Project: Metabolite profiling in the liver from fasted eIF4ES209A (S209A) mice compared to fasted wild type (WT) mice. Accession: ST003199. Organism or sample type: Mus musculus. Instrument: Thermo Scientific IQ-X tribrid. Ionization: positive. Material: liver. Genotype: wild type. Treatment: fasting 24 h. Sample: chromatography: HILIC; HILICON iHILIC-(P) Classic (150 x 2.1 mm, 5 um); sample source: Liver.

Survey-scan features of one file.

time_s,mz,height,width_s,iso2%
373,126.103,2.8e4,8,-
373,150.077,2.6e4,17,-
374,241.117,2.2e5,8,-
374,132.066,7.7e4,11,-
374,230.114,6.9e4,17,-
374,495.187,4.0e4,8,-
374,163.071,2.8e4,8,-
376,143.082,3.7e5,16,-
376,100.076,2.6e5,9,-
376,262.111,2.4e5,9,-
376,125.071,2.1e5,37,-
376,267.137,1.3e5,9,-
376,118.123,1.1e5,14,-
376,128.071,7.1e4,17,-
376,584.205,5.7e4,8,-
376,170.101,4.3e4,12,-
377,214.107,2.3e5,9,-
377,148.097,2.0e5,9,-
377,152.071,1.4e5,8,-
377,122.071,1.2e5,17,-
377,300.127,5.2e4,8,-
379,270.110,3.0e5,8,-
379,344.134,2.2e5,8,-
379,204.087,2.1e5,12,-
379,457.112,1.9e5,9,-
379,262.129,1.8e5,8,-
379,111.092,6.5e4,17,-
379,83.060,6.5e4,17,-
379,245.107,6.2e4,19,-
379,134.060,4.7e4,8,-
379,315.172,4.6e4,8,-
379,168.077,4.0e4,51,-
379,315.109,3.7e4,9,-
379,227.183,3.5e4,14,-
379,274.129,3.1e4,11,-
379,115.050,3.1e4,16,-
379,192.137,3.0e4,16,-
379,208.128,2.9e4,17,-
379,162.043,2.5e4,11,-
380,231.170,2.9e5,8,-
